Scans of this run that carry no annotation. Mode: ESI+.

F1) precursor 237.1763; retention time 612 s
major [>30%]:
111.0807; 189.1255; 204.1507; 219.1743
moderate [10-30%]:
93.0696; 95.0845; 97.0653; 105.0711; 107.0842; 109.1004; 119.0863; 121.1029; 135.0797; 147.1168; 159.1163; 161.0945; 205.1511
minor [<10%]:
67.0559; 71.0477; 79.0582; 81.0705; 83.0857; 108.0896; 109.0646; 112.0878; 123.0799; 123.1193; 131.0836; 137.0923; 145.0960; 148.1255; 163.1110; 164.1138; 175.1447; 201.1573; 220.1792

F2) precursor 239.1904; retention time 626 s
major [>30%]:
81.0697; 95.0863; 105.0682; 107.0850; 109.1012; 147.1172
moderate [10-30%]:
67.0551; 69.0712; 79.0538; 91.0540; 93.0708; 119.0849; 121.1005; 133.1021; 135.1206; 151.1128; 159.1259; 161.1333; 163.1494; 203.1809
minor [<10%]:
71.0482; 77.0384; 83.0850; 89.9246; 96.0898; 108.0978; 110.1074; 121.0637; 123.1166; 132.0995; 148.1181; 149.1283; 165.1312; 175.1487

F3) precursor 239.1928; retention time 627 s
major [>30%]:
81.0687; 93.0704; 95.0851; 105.0681; 107.0861; 109.1009; 119.0849; 133.0999; 147.1181
moderate [10-30%]:
67.0547; 79.0544; 91.0570; 96.0855; 121.1031; 123.1140; 135.1195; 151.1167; 161.1327; 203.1770
minor [<10%]:
69.0720; 106.0733; 108.0898; 109.0219; 109.0676; 110.1118; 123.0891; 137.0948; 148.1217; 149.1321; 149.1541; 152.1141; 159.1173; 160.1329; 163.1439; 175.1467; 201.1676

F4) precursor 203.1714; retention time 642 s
major [>30%]:
91.0553; 95.0862; 105.0701; 119.0862; 133.1052; 147.1172
moderate [10-30%]:
67.0542; 81.0709; 93.0695; 107.0832; 109.1012; 120.0900; 121.1007; 131.0889; 145.1045
minor [<10%]:
68.0570; 77.0380; 78.0524; 79.0577; 80.0553; 92.0645; 103.0560; 106.0698; 114.9475; 117.0905; 161.1361

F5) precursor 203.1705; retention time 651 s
major [>30%]:
81.0704; 91.0551; 95.0858; 105.0703; 107.0837; 109.1019; 119.0858; 133.1017; 147.1182
moderate [10-30%]:
67.0547; 69.0697; 79.0543; 93.0708; 121.1017; 131.0849; 145.1037; 161.1314
minor [<10%]:
68.0618; 77.0383; 82.0702; 83.0882; 92.0626; 94.0696; 106.0735; 110.1035; 117.0746; 120.0907; 122.1034; 123.1143; 132.0867; 148.1161; 148.1434; 157.1019; 159.1181; 160.1203; 188.1530

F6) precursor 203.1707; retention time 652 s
major [>30%]:
81.0697; 91.0548; 95.0864; 105.0701; 107.0852; 109.1023; 119.0859; 133.1010; 147.1193
moderate [10-30%]:
67.0541; 79.0549; 93.0707; 106.0742; 121.0988; 145.1002
minor [<10%]:
69.0711; 77.0374; 80.0572; 82.0763; 83.0835; 94.0724; 96.0881; 108.0871; 117.0675; 118.0760; 120.0966; 123.1177; 131.0876; 132.0930; 134.1030; 146.1103; 148.1204; 159.1159; 161.1373; 173.1309; 175.1474

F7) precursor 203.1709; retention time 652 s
major [>30%]:
81.0694; 91.0558; 93.0711; 95.0855; 105.0705; 107.0866; 119.0852; 147.1180
moderate [10-30%]:
67.0534; 69.0697; 79.0527; 106.0705; 109.1035; 117.0666; 121.1031; 131.0829; 133.1012; 145.1017
minor [<10%]:
65.0403; 77.0385; 82.0729; 96.0875; 108.0915; 118.0742; 120.0868; 123.1187; 134.1013; 134.1234; 135.1128; 148.1225; 159.1131; 160.1236; 161.1371; 162.1368; 173.1391; 174.1422

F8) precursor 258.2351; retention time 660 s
major [>30%]:
123.1168; 135.1166; 149.1319; 205.1960
moderate [10-30%]:
81.0695; 95.0846; 97.1018; 109.1013; 124.1244; 150.1369; 203.1402; 203.1654
minor [<10%]:
67.0610; 91.0675; 94.0687; 96.0823; 105.0722; 107.0872; 110.0842; 121.1080; 136.1281; 149.1877; 151.1290; 161.0943; 161.1398; 163.1502; 175.1490; 185.1329; 193.1542; 206.2010; 221.1496

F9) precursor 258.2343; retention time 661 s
major [>30%]:
109.0997; 123.1166; 135.1158; 149.1318; 205.1949
moderate [10-30%]:
81.0688; 150.1383
minor [<10%]:
67.0539; 79.0505; 82.0727; 93.0719; 95.0860; 97.1016; 105.0684; 107.0884; 110.1037; 119.0853; 121.1011; 124.1194; 133.1018; 134.9828; 136.1203; 147.1165; 150.1707; 161.1300; 161.1641; 163.1478; 173.1503; 175.1520; 186.1392; 203.1442; 206.1932; 221.1557; 221.2191

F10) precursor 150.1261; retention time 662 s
major [>30%]:
77.0374; 79.0534; 81.0690; 91.0549; 93.0701
moderate [10-30%]:
67.0544; 69.0702; 94.0739; 95.0868; 105.0707; 107.0861
minor [<10%]:
65.0421; 78.0458; 92.0638; 95.0472; 108.0931; 119.0623; 119.0833

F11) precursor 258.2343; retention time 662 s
major [>30%]:
123.1181; 135.1172; 149.1317; 205.1983
moderate [10-30%]:
81.0704; 93.0682; 95.0859; 109.1027
minor [<10%]:
79.0566; 83.0865; 91.0549; 97.1000; 105.0697; 107.0860; 110.1066; 119.0855; 121.1022; 124.1214; 136.1199; 150.1363; 175.1458; 206.2023; 221.1525

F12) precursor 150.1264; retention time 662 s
major [>30%]:
77.0380; 79.0541; 81.0706; 91.0548; 93.0699
moderate [10-30%]:
67.0544; 69.0673; 94.0754; 95.0834; 105.0705; 107.0876
minor [<10%]:
65.0381; 78.0425; 80.0570; 81.0318; 95.0504; 103.0528; 105.0491; 106.0727; 119.0860; 121.1024

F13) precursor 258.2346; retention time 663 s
major [>30%]:
109.1018; 123.1175; 135.1178; 149.1327; 205.1974
moderate [10-30%]:
81.0696; 93.0713; 95.0850; 97.0999; 136.1193; 150.1363
minor [<10%]:
67.0544; 69.0708; 83.0842; 91.0527; 107.0856; 110.1027; 119.0824; 121.1012; 122.1049; 124.1194; 134.1076; 163.1425; 203.1370; 206.1985; 206.2494

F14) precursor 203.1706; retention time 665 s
major [>30%]:
79.0535; 81.0695; 93.0701; 95.0850; 107.0851; 121.1022; 123.1168; 135.1164; 149.1308
moderate [10-30%]:
67.0541; 69.0693; 77.0380; 91.0545; 105.0699; 109.1016; 119.0851; 133.0999; 147.1153
minor [<10%]:
65.0386; 83.0835; 92.0672; 94.0734; 95.0490; 97.1005; 106.0747; 108.0911; 131.0883; 132.0910; 148.1211; 161.1326; 163.1461

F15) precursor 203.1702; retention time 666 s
major [>30%]:
67.0543; 79.0540; 81.0701; 91.0535; 93.0695; 95.0861; 105.0704; 107.0857; 109.1016; 123.1171; 135.1162; 149.1328
moderate [10-30%]:
69.0703; 119.0853; 121.1011; 133.1001; 147.1175
minor [<10%]:
77.0406; 82.0718; 83.0859; 92.0579; 94.0748; 96.0884; 97.0992; 103.0566; 103.9402; 106.0729; 108.0963; 109.1397; 117.0704; 118.0929; 145.0971; 148.1198; 161.1307; 163.1470; 175.1504

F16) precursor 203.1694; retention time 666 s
major [>30%]:
67.0539; 79.0542; 81.0699; 91.0541; 93.0703; 95.0859; 105.0696; 107.0857; 109.1008; 119.0849; 123.1158; 135.1169; 147.1166; 149.1318
moderate [10-30%]:
69.0686; 77.0385; 121.1016; 133.1027; 145.1007
minor [<10%]:
83.0858; 92.0587; 96.0870; 97.1029; 106.0718; 108.0896; 108.1096; 117.0681; 119.0557; 120.0876; 124.1252; 131.0892; 148.1186; 160.1190; 161.1301; 162.1291; 173.1298

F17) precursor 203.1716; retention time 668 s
major [>30%]:
67.0559; 79.0536; 81.0694; 91.0546; 93.0709; 95.0855; 105.0702; 107.0849; 109.1004; 119.0858; 123.1169; 133.0990; 135.1182; 147.1162
moderate [10-30%]:
69.0709; 77.0386; 106.0717; 121.1008; 131.0836; 145.0996; 148.1213; 149.1329
minor [<10%]:
82.0702; 83.0834; 92.0562; 94.0723; 96.0932; 103.0533; 117.0705; 120.0886; 132.0865; 134.1034; 146.1077; 159.1172; 161.1333; 161.1660

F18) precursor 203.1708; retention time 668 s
major [>30%]:
81.0704; 91.0538; 93.0701; 95.0850; 105.0697; 107.0863; 109.1010; 119.0868; 123.1169; 147.1173
moderate [10-30%]:
67.0556; 69.0701; 79.0558; 106.0707; 121.1006; 133.1004; 135.1149; 145.0996; 149.1315; 161.1304
minor [<10%]:
77.0413; 94.0753; 96.0924; 108.0900; 117.0697; 120.0878; 131.0854; 134.1048; 146.1125; 148.1192; 159.1182; 160.1227; 161.1729; 163.1370; 173.1383; 174.1045

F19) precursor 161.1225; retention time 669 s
major [>30%]:
79.0540; 91.0554; 105.0700; 117.0705; 119.0848
moderate [10-30%]:
67.0540; 77.0390; 81.0688; 93.0706; 131.0818
minor [<10%]:
69.0677; 94.0743; 95.0943; 103.0557; 104.0625; 106.0714; 115.0508; 118.0719; 120.0869; 132.0961; 133.1005; 146.1209

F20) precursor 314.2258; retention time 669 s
major [>30%]:
161.1331
moderate [10-30%]:
81.0696; 91.0543; 93.0686; 105.0710; 119.0847; 159.1199; 162.1353
minor [<10%]:
67.0533; 95.0852; 107.0814; 117.0651; 121.0950; 133.0996; 201.1611

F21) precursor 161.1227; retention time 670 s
major [>30%]:
79.0539; 81.0693; 91.0537; 105.0712; 117.0723; 119.0865
moderate [10-30%]:
67.0537; 69.0690; 77.0364; 93.0698; 95.0850; 103.0533; 107.0870; 131.0854; 132.0898; 133.1000
minor [<10%]:
65.0376; 94.0768; 104.0611; 106.0722; 118.0743; 120.0917; 130.0820; 133.0698; 146.1039

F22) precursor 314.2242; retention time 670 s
major [>30%]:
161.1320
moderate [10-30%]:
81.0706; 105.0706; 119.0840; 133.0988; 162.1339
minor [<10%]:
67.0540; 91.0547; 93.0701; 95.0846; 121.1028; 131.0997; 145.1009; 159.1156; 163.1091; 163.1423; 173.1528; 175.1443; 201.1653; 202.1685

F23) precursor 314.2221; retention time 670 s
major [>30%]:
105.0695; 161.1318
moderate [10-30%]:
119.0874; 162.1367
minor [<10%]:
81.0693; 91.0579; 93.0678; 95.0906; 107.0823; 109.0983; 121.1022; 135.1312; 147.1168; 159.1126; 201.1555; 219.1708

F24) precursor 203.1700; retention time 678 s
major [>30%]:
91.0549; 105.0696; 119.0845; 133.1012; 147.1143
moderate [10-30%]:
67.0528; 69.0694; 79.0551; 81.0694; 93.0712; 95.0875; 106.0764; 107.0871; 109.1018; 117.0698; 123.1176; 131.0857; 145.1003; 148.1181; 149.1298; 159.1134; 160.1267; 161.1332
minor [<10%]:
65.0378; 92.0612; 103.0504; 118.0753; 120.1165; 121.1020; 135.1161; 150.1422; 173.1308; 187.1096; 203.1696

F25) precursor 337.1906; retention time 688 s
major [>30%]:
119.0869; 133.1005; 135.0801; 147.0800; 161.0949; 217.1590
moderate [10-30%]:
83.0488; 95.0851; 107.0838; 175.1492; 189.1676; 218.1611
minor [<10%]:
69.0677; 79.0618; 97.0665; 105.0690; 109.0599; 109.1014; 120.0886; 121.0633; 122.1036; 123.0908; 134.1014; 149.0929; 153.1034; 157.1032; 159.1139; 171.1205; 173.1307; 175.1142; 176.1452; 199.1485

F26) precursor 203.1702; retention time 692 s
major [>30%]:
67.0539; 81.0693; 91.0541; 93.0704; 95.0850; 105.0703; 109.1004; 119.0873; 133.1039; 147.1157
moderate [10-30%]:
69.0700; 79.0559; 106.0735; 107.0858; 121.1005; 123.1178; 131.0851; 145.1006; 161.1363
minor [<10%]:
77.0405; 82.0724; 96.0871; 108.0873; 110.1074; 117.0704; 118.0912; 130.0799; 135.1188; 148.1231; 159.1177; 160.1230; 187.1464

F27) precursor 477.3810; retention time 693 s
major [>30%]:
147.1172; 203.1813
moderate [10-30%]:
81.0687; 119.0864; 123.1171; 133.1030; 135.1171; 204.1828; 221.1910
minor [<10%]:
79.0524; 83.0818; 93.0705; 95.0835; 105.0711; 107.0867; 109.0999; 121.1006; 134.1006; 161.1339; 175.1466; 205.1774; 222.1906; 285.1566

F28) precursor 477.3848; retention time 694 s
major [>30%]:
203.1791
moderate [10-30%]:
147.1157; 204.1830
minor [<10%]:
81.0685; 83.0883; 93.0732; 95.0872; 105.0647; 107.0842; 109.1011; 119.0861; 123.1163; 133.1027; 134.1065; 135.1189; 148.1176; 161.1288; 219.1679; 221.1931

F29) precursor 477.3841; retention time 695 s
major [>30%]:
203.1807
moderate [10-30%]:
147.1174; 204.1849; 221.1875
minor [<10%]:
81.0695; 95.0841; 105.0665; 107.0814; 109.1015; 119.0884; 120.0855; 121.1036; 123.1174; 133.1060; 135.1193; 148.1189; 161.1330; 162.1462; 163.1488; 175.1478

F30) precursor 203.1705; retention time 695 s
major [>30%]:
81.0703; 91.0553; 93.0714; 95.0859; 105.0704; 107.0856; 119.0857; 133.1008; 147.1172
moderate [10-30%]:
67.0542; 69.0700; 79.0553; 106.0732; 109.1002; 121.1029; 131.0836; 145.1002; 159.1161; 161.1346
minor [<10%]:
77.0404; 82.0736; 83.0852; 92.0556; 103.0548; 117.0688; 120.0892; 123.1186; 130.0777; 132.0888; 134.1026; 135.1169; 146.1081; 158.1094; 160.1224; 173.1342; 175.1467

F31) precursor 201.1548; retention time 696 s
major [>30%]:
81.0694; 91.0545; 95.0873; 105.0704; 117.0696; 119.0853; 131.0858; 145.1013; 147.1163
moderate [10-30%]:
67.0538; 69.0695; 79.0549; 93.0702; 107.0855; 109.1019; 115.0561; 121.0997; 129.0678; 130.0759; 133.1023; 143.0874; 144.0922; 146.1088; 158.1135; 159.1179; 171.1181; 173.1318
minor [<10%]:
77.0378; 103.0552; 106.0745; 123.1187; 128.0627; 157.1069; 160.1209; 161.1311; 186.1401

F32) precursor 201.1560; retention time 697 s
major [>30%]:
91.0542; 105.0706; 119.0850; 145.1013
moderate [10-30%]:
67.0543; 69.0688; 77.0358; 79.0535; 81.0693; 93.0712; 95.0846; 107.0850; 109.1006; 117.0710; 121.1007; 129.0706; 130.0804; 131.0844; 133.1023; 143.0877; 144.0905; 146.1026; 147.1171; 157.1009; 158.1109; 159.1170; 161.1323; 173.1335
minor [<10%]:
103.0532; 115.0568; 118.0727; 123.1171; 128.0603; 160.1157; 171.1232; 172.1247

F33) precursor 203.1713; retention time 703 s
major [>30%]:
81.0707; 91.0554; 105.0708; 119.0854; 133.1019; 147.1175
moderate [10-30%]:
67.0540; 69.0697; 79.0535; 93.0707; 95.0875; 106.0713; 107.0868; 109.1011; 121.0995; 123.1146; 131.0836; 145.1004; 148.1229; 159.1164; 160.1225; 161.1285; 203.1711
minor [<10%]:
77.0403; 83.0843; 92.0640; 96.0898; 104.0616; 120.0879; 133.1510; 134.1018; 135.1180; 149.1407; 151.1027

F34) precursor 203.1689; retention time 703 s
major [>30%]:
81.0711; 91.0550; 93.0700; 105.0702; 119.0878; 133.0997; 147.1169
moderate [10-30%]:
69.0706; 79.0543; 95.0855; 106.0763; 107.0857; 109.1016; 121.0999; 123.1187; 145.0995; 161.1306
minor [<10%]:
67.0537; 77.0386; 83.0848; 95.0486; 103.0549; 108.0861; 117.0725; 120.0889; 131.0863; 134.1019; 135.1175; 148.1190; 149.1324; 159.1087; 160.1256; 175.1503; 188.1566

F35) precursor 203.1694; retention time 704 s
major [>30%]:
105.0696; 119.0854; 133.1015; 147.1173
moderate [10-30%]:
67.0543; 79.0544; 81.0694; 91.0554; 93.0699; 95.0861; 107.0850; 109.1021; 120.0874; 121.1002; 123.1181; 135.1178; 145.1020; 161.1330
minor [<10%]:
69.0705; 77.0370; 83.0839; 92.0602; 96.0860; 103.0520; 106.0749; 108.0943; 117.0659; 118.0817; 131.0853; 134.1094; 148.1215; 149.1298; 159.1137; 160.1203; 173.0831; 175.1454

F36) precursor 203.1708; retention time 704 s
major [>30%]:
91.0539; 105.0699; 119.0862; 133.1010
moderate [10-30%]:
67.0535; 69.0700; 79.0546; 81.0695; 93.0704; 95.0865; 106.0744; 107.0858; 109.1021; 121.1007; 123.1175; 147.1199; 159.1178
minor [<10%]:
65.0344; 66.0490; 77.0395; 82.0724; 83.0837; 95.0474; 103.0515; 120.0869; 131.0865; 134.1067; 135.1199; 145.1050; 146.1100; 148.1221; 149.1380; 160.1208; 161.1351; 162.1340; 174.1349

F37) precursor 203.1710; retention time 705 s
major [>30%]:
81.0694; 105.0697; 119.0852; 133.1021
moderate [10-30%]:
67.0540; 69.0689; 79.0546; 91.0562; 93.0726; 95.0851; 106.0733; 107.0858; 109.1005; 121.1021; 123.1162; 131.0845; 135.1160; 145.1001; 147.1173
minor [<10%]:
83.0842; 96.0857; 108.0900; 115.0532; 117.0702; 120.0880; 132.0908; 134.1060; 145.1310; 146.1055; 148.1235; 149.1332; 159.1204; 160.1266; 161.1341; 162.1449; 175.1410

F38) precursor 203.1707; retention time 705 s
major [>30%]:
81.0698; 93.0701; 105.0705; 119.0854; 133.1019
moderate [10-30%]:
67.0559; 69.0685; 79.0543; 91.0557; 95.0849; 107.0858; 109.1012; 123.1180; 135.1158; 145.1013; 147.1175
minor [<10%]:
77.0394; 94.0751; 96.0877; 106.0724; 108.0888; 117.0683; 118.0769; 120.0877; 121.1019; 131.0862; 132.0888; 134.1123; 148.1215; 149.1307; 159.1179; 160.1214; 160.1631; 161.1321; 173.1335; 174.1414

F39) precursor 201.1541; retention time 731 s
major [>30%]:
91.0529; 105.0698; 117.0697; 119.0838; 131.0835; 145.1015
moderate [10-30%]:
67.0516; 69.0686; 79.0552; 81.0733; 93.0703; 95.0829; 107.0854; 129.0713; 130.0783; 133.1001; 143.0871; 146.1045; 158.1092; 159.1175; 173.1349
minor [<10%]:
77.0394; 106.0746; 109.0999; 115.0508; 120.0903; 121.1025; 128.0614; 132.0896; 142.0788; 144.0952; 145.1568; 147.1198; 157.1013; 160.1175; 171.1172

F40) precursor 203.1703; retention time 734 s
major [>30%]:
81.0697; 91.0538; 95.0864; 105.0704; 107.0856; 119.0846; 133.1021; 147.1182
moderate [10-30%]:
67.0546; 69.0694; 79.0546; 93.0699; 106.0742; 109.0996; 120.0873; 121.1004; 123.1209; 131.0807; 134.1032; 145.1042; 159.1222; 160.1219; 161.1317
minor [<10%]:
77.0410; 83.0835; 92.0585; 115.0442; 117.0705; 118.0738; 135.1178; 146.1046; 148.1248; 173.1331; 174.1320; 175.1580; 188.1433

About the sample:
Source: Eremophila praecox
MS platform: micrOTOF-Q II
Study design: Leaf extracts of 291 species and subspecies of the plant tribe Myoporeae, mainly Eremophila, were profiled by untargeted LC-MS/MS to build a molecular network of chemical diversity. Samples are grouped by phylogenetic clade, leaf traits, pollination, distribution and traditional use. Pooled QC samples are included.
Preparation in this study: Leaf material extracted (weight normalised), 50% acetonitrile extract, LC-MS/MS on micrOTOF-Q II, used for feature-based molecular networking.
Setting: eremean
Phylogenetic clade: h3
Material: leaf extract
Title: Plant tribe Myoporeae: 291 species and subspecies
